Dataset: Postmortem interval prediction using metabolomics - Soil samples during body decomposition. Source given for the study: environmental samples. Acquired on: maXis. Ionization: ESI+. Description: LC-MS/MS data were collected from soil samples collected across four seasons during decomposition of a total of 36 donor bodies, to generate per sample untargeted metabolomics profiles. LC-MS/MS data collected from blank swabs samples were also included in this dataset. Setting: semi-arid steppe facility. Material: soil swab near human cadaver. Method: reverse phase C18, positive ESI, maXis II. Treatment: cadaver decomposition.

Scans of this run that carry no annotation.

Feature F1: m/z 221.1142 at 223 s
221.112	1.00
207.022	0.07
95.095	0.07
93.066	0.07
197.010	0.06
185.107	0.03
161.146	0.02
140.991	0.01

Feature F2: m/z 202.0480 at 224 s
202.047	1.00
139.105	0.33
97.103	0.26
125.098	0.23

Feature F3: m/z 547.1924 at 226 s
337.104	1.00
338.102	0.15
233.076	0.11
335.189	0.08
271.085	0.07
336.187	0.05
339.115	0.05
310.687	0.05
133.099	0.04
423.136	0.04
291.166	0.03
338.011	0.03
336.994	0.03
337.212	0.03
306.989	0.03
231.066	0.03
338.051	0.03
265.126	0.03
343.146	0.03

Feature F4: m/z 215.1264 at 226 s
151.097	1.00
151.117	0.90
169.115	0.70
133.097	0.68
197.119	0.59
196.122	0.51
109.067	0.50
151.069	0.40
109.103	0.38
197.086	0.36
181.110	0.34
209.035	0.33
149.928	0.32
183.023	0.25
179.075	0.24
119.085	0.23
170.155	0.17
145.889	0.13
179.129	0.09

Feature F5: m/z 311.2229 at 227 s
275.199	1.00
293.216	0.53
127.116	0.45
293.162	0.41
153.062	0.37
253.159	0.37
309.204	0.37
113.099	0.33
212.033	0.33
99.037	0.30
293.188	0.29
99.046	0.27
257.183	0.27
263.184	0.27
277.222	0.27
119.090	0.27
211.174	0.27
239.188	0.27
105.069	0.25
236.152	0.25
309.155	0.25
147.116	0.25

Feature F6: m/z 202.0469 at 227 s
202.046	1.00
138.140	0.11
161.132	0.11
178.997	0.08
87.037	0.05
104.867	0.05

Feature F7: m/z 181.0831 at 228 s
181.082	1.00
124.048	0.21
165.127	0.18
112.042	0.17
135.079	0.16
93.066	0.15
163.114	0.14
159.957	0.09
157.800	0.06

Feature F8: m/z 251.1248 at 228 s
251.121	1.00
167.074	0.12
235.123	0.11
166.088	0.11
152.074	0.11
237.042	0.10
227.058	0.10
85.025	0.09
159.070	0.09
207.020	0.09
235.155	0.08
207.148	0.08
152.143	0.08
137.025	0.07
229.079	0.07
174.040	0.06
190.117	0.06
224.995	0.06
216.763	0.05
95.047	0.03

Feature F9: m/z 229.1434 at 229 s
229.145	1.00
113.104	0.21
178.999	0.19
121.030	0.19
149.039	0.19
211.086	0.18
149.065	0.18
165.121	0.16
212.096	0.16
147.113	0.15
153.111	0.14
182.179	0.13
172.803	0.10
155.109	0.09
83.048	0.05

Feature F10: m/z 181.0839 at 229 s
181.082	1.00
107.087	0.21
164.104	0.18
163.101	0.15
130.142	0.14
163.059	0.14
121.097	0.14
154.033	0.10

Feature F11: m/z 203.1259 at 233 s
203.124	1.00
125.099	0.30
97.980	0.27
145.100	0.24
109.097	0.23
180.984	0.23
153.093	0.21
178.963	0.16
157.124	0.15
185.101	0.08

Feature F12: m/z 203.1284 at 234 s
109.101	1.00
185.037	1.00
189.002	0.85
197.008	0.80
184.791	0.32

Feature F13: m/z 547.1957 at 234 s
337.106	1.00
338.106	0.24
233.081	0.17
337.036	0.09
545.385	0.08
127.082	0.06
279.148	0.06
184.081	0.06
132.066	0.05
544.267	0.05
346.076	0.05
339.110	0.05
544.314	0.05
133.971	0.05
338.016	0.05
154.053	0.04
495.322	0.04
528.232	0.04
336.994	0.04
339.058	0.04
341.097	0.04
163.047	0.04

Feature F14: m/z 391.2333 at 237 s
373.214	1.00
373.204	0.81
167.009	0.49
375.192	0.48
331.124	0.36
284.074	0.33
244.183	0.32
389.167	0.32
389.226	0.32
233.091	0.31
355.204	0.30
217.126	0.30
181.149	0.29
231.129	0.28
227.132	0.26
373.147	0.25
263.149	0.24
213.104	0.23
255.094	0.23
293.161	0.23
321.190	0.23
377.325	0.23

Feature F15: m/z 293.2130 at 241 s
277.218	1.00
171.105	0.90
275.193	0.90
95.083	0.86
164.109	0.79
151.113	0.67
137.100	0.65
81.070	0.58
133.091	0.56
248.216	0.56
179.128	0.55
254.054	0.55
189.146	0.54
137.134	0.53
193.089	0.53
193.060	0.51
86.101	0.50
149.095	0.50
219.143	0.50
151.074	0.48
119.064	0.47
205.125	0.47

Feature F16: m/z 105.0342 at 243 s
105.036	1.00
95.056	0.17

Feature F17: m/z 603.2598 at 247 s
365.135	1.00
261.107	0.28
366.139	0.19
367.179	0.03

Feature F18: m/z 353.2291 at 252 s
353.229	1.00
351.209	0.22
351.032	0.02
335.198	0.01
95.054	0.01
291.184	0.01
317.152	0.01
163.104	0.01
221.096	0.01
199.045	0.01
334.204	0.01
109.055	0.01
107.087	0.01
191.167	0.01
133.101	0.01
79.055	0.01
248.148	0.01
120.085	0.01
280.075	0.01
315.190	0.01
171.101	0.01
257.067	0.01

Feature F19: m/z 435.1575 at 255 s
435.161	1.00
245.130	0.22
227.131	0.15
415.237	0.13
377.160	0.10
246.118	0.10
420.216	0.09
415.211	0.08
433.198	0.08
236.136	0.08
433.316	0.08
189.116	0.08
415.176	0.07
397.227	0.07
433.265	0.07
158.095	0.06
415.140	0.06
167.110	0.06
237.133	0.06
83.084	0.06
235.132	0.06
229.128	0.06

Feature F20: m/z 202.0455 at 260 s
85.068	1.00
161.042	0.79
178.994	0.51
187.097	0.49
183.102	0.33

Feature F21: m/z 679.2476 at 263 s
365.133	1.00
337.104	0.65
351.215	0.33
366.139	0.21
353.222	0.15
338.105	0.12
352.221	0.09
349.193	0.07
367.208	0.05
367.156	0.04
365.193	0.03

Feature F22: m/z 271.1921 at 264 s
271.194	1.00
253.179	0.52
159.124	0.27
209.074	0.24
239.071	0.23
109.064	0.21
229.044	0.20
206.133	0.19
179.139	0.18
269.191	0.18
161.136	0.15
177.116	0.15
155.032	0.15
173.009	0.15
174.998	0.15
109.099	0.14
247.109	0.14
93.069	0.14
196.139	0.14
234.109	0.13
239.178	0.13
255.188	0.13

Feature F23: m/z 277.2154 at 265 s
277.212	1.00
95.084	0.22
207.141	0.21
148.077	0.19
265.078	0.18
201.165	0.18
127.080	0.18
149.132	0.18
95.052	0.17
231.208	0.17
221.115	0.15
236.024	0.15
273.094	0.15
171.100	0.14
205.011	0.14
121.104	0.13
175.090	0.12
233.135	0.12
234.134	0.11
275.161	0.11
135.128	0.11
255.094	0.11

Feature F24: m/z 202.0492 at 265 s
202.047	1.00
114.091	0.15
157.088	0.14
123.112	0.13
185.074	0.12
159.968	0.11

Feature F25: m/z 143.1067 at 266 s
143.104	1.00
97.099	0.18
125.098	0.11
131.967	0.10
101.093	0.05

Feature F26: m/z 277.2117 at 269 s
95.085	1.00
241.174	0.99
105.061	0.95
241.144	0.91
261.179	0.82
117.063	0.81
127.113	0.78
83.050	0.76
136.126	0.75
177.104	0.71
207.112	0.69
230.129	0.68
163.097	0.65
230.956	0.60
206.162	0.58
191.133	0.55
233.183	0.54
233.157	0.51
260.219	0.48
247.084	0.46
185.133	0.44
275.160	0.42

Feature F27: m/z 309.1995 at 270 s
293.213	1.00
111.078	0.50
291.190	0.45
275.195	0.41
309.198	0.39
291.169	0.32
247.207	0.30
307.189	0.25
307.158	0.23
165.090	0.22
251.198	0.19
99.079	0.18
167.095	0.17
275.167	0.17
109.107	0.17
135.084	0.15
139.116	0.15
209.074	0.15
181.039	0.14
108.044	0.14
138.094	0.14
293.113	0.13

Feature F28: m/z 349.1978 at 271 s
349.199	1.00
313.232	0.37
295.221	0.27
313.207	0.21
277.197	0.13
163.105	0.12
195.139	0.10
126.095	0.09
333.185	0.09
205.078	0.08
193.117	0.08
329.192	0.08
151.094	0.08
347.184	0.08
191.154	0.08
167.147	0.07
168.110	0.07
263.207	0.07
289.182	0.07
241.210	0.07
95.077	0.06
153.051	0.06

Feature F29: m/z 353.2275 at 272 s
353.229	1.00
351.214	0.15
335.224	0.04
336.216	0.03
275.186	0.01
317.188	0.01
105.027	0.01
338.163	0.01
125.078	0.01
143.071	0.01
193.116	0.01
315.193	0.01
241.056	0.01
271.161	0.01
207.107	0.01
96.092	0.01
239.090	0.01
279.133	0.01
265.330	0.01
217.148	0.01
269.106	0.01
332.178	0.01

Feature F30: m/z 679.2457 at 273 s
365.135	1.00
337.104	0.53
353.230	0.27
366.136	0.19
351.213	0.19
338.104	0.15
335.212	0.06
351.151	0.04
354.224	0.04
349.198	0.04
369.199	0.03
365.199	0.03

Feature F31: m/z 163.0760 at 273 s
105.032	1.00
91.056	0.25
93.072	0.25
92.056	0.18

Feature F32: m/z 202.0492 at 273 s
183.130	1.00
183.083	0.94
174.130	0.92

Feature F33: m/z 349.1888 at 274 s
295.225	1.00
347.180	1.00
313.239	0.89
298.175	0.47
331.108	0.44
315.225	0.40
336.168	0.40
333.283	0.35
252.160	0.33
213.121	0.33
329.227	0.32
347.279	0.32
199.143	0.32
123.117	0.30
173.130	0.30
259.208	0.30
145.101	0.29
112.076	0.29
184.075	0.29
331.270	0.29
241.181	0.28
126.101	0.27

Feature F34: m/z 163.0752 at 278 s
163.074	1.00
105.038	0.17

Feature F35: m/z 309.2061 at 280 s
291.200	1.00
139.109	0.60
293.203	0.58
201.176	0.51
307.191	0.39
289.135	0.32
207.136	0.31
257.051	0.26
95.089	0.25
257.159	0.25
247.216	0.24
193.122	0.24
145.066	0.24
273.188	0.24
290.178	0.23
167.082	0.23
246.059	0.23
275.166	0.23
81.064	0.22
307.143	0.22
133.068	0.21
180.110	0.21

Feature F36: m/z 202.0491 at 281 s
124.115	1.00
162.036	0.90
183.173	0.84
183.115	0.72
123.081	0.66
165.140	0.46
168.000	0.36

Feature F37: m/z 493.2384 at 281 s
493.242	1.00
249.106	0.28
305.128	0.19
337.096	0.14
491.268	0.12
389.113	0.11
188.110	0.11
267.112	0.11
314.069	0.11
171.149	0.10
173.089	0.10
323.150	0.10
241.158	0.10
317.208	0.10
324.205	0.10
491.344	0.10
177.054	0.09
306.208	0.09
309.137	0.09
316.100	0.09
288.178	0.09
243.123	0.09

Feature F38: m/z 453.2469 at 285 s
453.245	1.00
451.264	0.25
265.175	0.19
209.106	0.13
227.127	0.11
436.287	0.10
97.100	0.09
292.214	0.09
437.310	0.08
258.175	0.08
283.212	0.08
171.079	0.07
181.120	0.07
450.306	0.07
309.160	0.07
436.210	0.07
295.232	0.07
391.259	0.07
148.027	0.06
248.100	0.06
233.067	0.06
348.203	0.06

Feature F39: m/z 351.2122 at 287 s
351.213	1.00
349.201	0.60
168.112	0.09
277.141	0.08
310.172	0.07
259.178	0.07
317.094	0.07
190.098	0.07
191.090	0.06
203.133	0.06
249.220	0.06
251.126	0.06
333.244	0.06
349.057	0.06
97.096	0.06
318.251	0.06
281.213	0.06
237.106	0.05
222.152	0.05
259.089	0.05
178.089	0.05
189.085	0.05

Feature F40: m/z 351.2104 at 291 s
351.214	1.00
349.193	0.33
309.171	0.07
349.105	0.06
207.100	0.06
257.086	0.06
279.220	0.06
121.027	0.06
151.864	0.05
151.101	0.05
150.144	0.05
333.214	0.05
247.070	0.05
159.018	0.05
171.119	0.05
185.029	0.05
195.079	0.05
279.002	0.05
291.107	0.05
225.111	0.05
181.027	0.05
277.178	0.05

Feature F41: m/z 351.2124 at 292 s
351.216	1.00
349.187	0.14
229.143	0.05
191.144	0.05
334.198	0.03
243.183	0.03
163.066	0.03
292.196	0.03
207.109	0.03
221.103	0.03
257.127	0.03
349.132	0.03
233.103	0.03
179.107	0.03
169.012	0.03
207.077	0.03
335.259	0.03
334.298	0.03
288.110	0.03
151.102	0.03
259.208	0.03
312.163	0.03

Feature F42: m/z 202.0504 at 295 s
185.115	1.00

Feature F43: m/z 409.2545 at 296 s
409.256	1.00
129.072	0.09
393.246	0.09
407.249	0.08
164.141	0.08
130.049	0.07
351.175	0.07
209.131	0.07
372.273	0.07
222.112	0.06
292.209	0.06
175.098	0.06
299.199	0.06
386.213	0.06
321.261	0.06
190.038	0.05
216.056	0.05
160.113	0.05
227.129	0.05
149.056	0.05
251.127	0.05
133.107	0.05

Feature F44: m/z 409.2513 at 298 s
409.255	1.00
269.205	0.11
391.221	0.10
407.223	0.09
375.305	0.09
260.110	0.09
306.193	0.08
367.148	0.07
130.068	0.07
235.129	0.07
211.072	0.07
318.286	0.07
249.136	0.07
269.130	0.06
371.149	0.06
87.049	0.06
110.075	0.06
199.064	0.06
301.270	0.06
353.171	0.06
209.108	0.06
285.080	0.06

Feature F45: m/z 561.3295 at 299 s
561.337	1.00
559.313	0.44
526.288	0.38
559.270	0.35
436.255	0.31
229.146	0.31
175.096	0.28
335.225	0.28
183.133	0.27
171.116	0.27
249.104	0.25
213.089	0.25
333.157	0.24
277.154	0.24
365.128	0.22
337.095	0.22
437.132	0.20
305.162	0.20
487.247	0.19
559.212	0.19
559.406	0.19
126.088	0.18

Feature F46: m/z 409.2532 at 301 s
409.256	1.00
407.246	0.15
148.065	0.12
393.255	0.10
407.166	0.09
167.099	0.09
365.258	0.08
375.303	0.08
143.096	0.08
364.286	0.08
370.239	0.08
389.274	0.08
169.080	0.07
131.087	0.07
163.070	0.07
251.138	0.06
339.185	0.06
365.174	0.06
267.177	0.06
89.063	0.06
265.158	0.06
292.120	0.06

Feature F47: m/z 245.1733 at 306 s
245.174	1.00
129.090	0.23
205.060	0.21
188.996	0.21
171.108	0.18
189.103	0.16
207.126	0.16
217.078	0.15
226.186	0.15
227.145	0.15
186.924	0.14
172.115	0.13
243.190	0.10
215.045	0.10

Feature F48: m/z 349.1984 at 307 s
275.120	1.00
203.109	0.37
259.072	0.17
197.095	0.17
74.974	0.15
303.208	0.15
276.128	0.15
297.179	0.15
333.216	0.15
339.206	0.15
275.193	0.14
109.024	0.14
179.097	0.14
312.266	0.14
179.062	0.14
180.076	0.14
121.106	0.13
244.130	0.13
257.103	0.13
277.183	0.13
249.086	0.13
311.198	0.13

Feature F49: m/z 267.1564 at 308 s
267.155	1.00
251.195	0.19
245.040	0.10
97.106	0.09
183.099	0.09
233.175	0.09
223.210	0.08
249.140	0.08
119.057	0.06
249.217	0.06
249.181	0.05
191.188	0.02

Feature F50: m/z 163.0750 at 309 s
163.077	1.00
105.035	0.73

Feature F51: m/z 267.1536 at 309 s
267.152	1.00
109.104	0.16
210.095	0.15
150.098	0.13
101.047	0.12
95.050	0.12
189.123	0.12
218.881	0.12
251.203	0.12
129.088	0.12
234.191	0.09
172.128	0.08
222.185	0.08
125.097	0.08
155.107	0.03

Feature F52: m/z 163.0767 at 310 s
163.078	1.00
105.030	0.38
160.121	0.15

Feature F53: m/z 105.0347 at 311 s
105.035	1.00
105.004	0.14
105.015	0.14

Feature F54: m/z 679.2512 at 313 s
365.135	1.00
337.102	0.46
366.147	0.17
335.218	0.15
338.110	0.06
337.227	0.06
365.193	0.05
367.137	0.04
367.190	0.04
336.225	0.04
367.221	0.03

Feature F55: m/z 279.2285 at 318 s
279.226	1.00
277.215	0.50
261.204	0.33
135.115	0.27
119.088	0.23
176.103	0.23
250.221	0.22
109.105	0.21
141.128	0.21
209.154	0.20
233.110	0.20
108.946	0.19
179.148	0.19
153.132	0.19
159.115	0.19
93.067	0.19
101.058	0.18
149.142	0.18
150.123	0.18
161.131	0.18
95.085	0.16
137.099	0.16

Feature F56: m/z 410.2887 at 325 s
410.283	1.00
148.063	0.97
130.047	0.50
364.277	0.20
149.058	0.17
102.054	0.15
295.239	0.14
245.230	0.13
294.213	0.12
363.254	0.11
199.148	0.10
109.913	0.10
102.041	0.09
392.276	0.09
139.079	0.09
105.027	0.09
295.195	0.08
375.186	0.08
192.076	0.08
360.224	0.08
393.281	0.08
107.083	0.08

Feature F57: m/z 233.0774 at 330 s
233.077	1.00
181.055	0.10
223.802	0.09
215.083	0.07
158.096	0.07
121.103	0.05
175.142	0.05
189.156	0.05

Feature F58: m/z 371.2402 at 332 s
371.242	1.00
189.112	0.23
125.100	0.18
149.057	0.17
369.259	0.15
97.101	0.15
241.208	0.13
353.266	0.11
201.127	0.10
211.126	0.10
228.142	0.10
227.094	0.09
195.132	0.08
127.114	0.08
285.019	0.08
143.095	0.08
296.252	0.08
266.228	0.07
353.238	0.07
126.097	0.07
229.116	0.07
238.019	0.07

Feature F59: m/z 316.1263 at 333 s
149.058	1.00
279.231	0.23
299.252	0.12
105.033	0.11
281.241	0.10
150.063	0.09
297.241	0.07
123.116	0.07
97.100	0.06
245.224	0.06
263.236	0.06
280.234	0.06
95.085	0.05
109.101	0.04
141.126	0.04
106.039	0.04
189.113	0.03
155.144	0.03
141.091	0.03

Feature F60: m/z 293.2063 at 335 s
293.206	1.00
275.198	0.18
277.218	0.16
109.028	0.12
205.113	0.08
99.080	0.07
189.119	0.07
123.083	0.07
179.107	0.07
164.113	0.06
167.099	0.06
224.141	0.06
277.165	0.06
151.108	0.06
93.060	0.06
117.071	0.05
241.197	0.05
95.049	0.05
291.190	0.05
163.091	0.05
163.153	0.05
209.112	0.05

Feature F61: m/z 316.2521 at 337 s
149.058	1.00
279.232	0.19
150.063	0.16
105.036	0.14
297.236	0.09
141.127	0.06
173.119	0.05
109.102	0.05
151.063	0.03
233.212	0.03
261.207	0.03
175.093	0.03

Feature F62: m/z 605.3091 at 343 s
337.103	1.00
338.111	0.22
337.234	0.13
291.186	0.12
365.130	0.08
366.136	0.06
335.220	0.06
605.316	0.05
334.208	0.05
338.069	0.04
339.101	0.04
336.203	0.03
333.213	0.03

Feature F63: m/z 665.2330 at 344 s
351.120	1.00
337.104	0.88
352.124	0.26
338.110	0.14
663.442	0.06
333.202	0.06
663.339	0.04
353.130	0.04
663.389	0.04
335.217	0.03
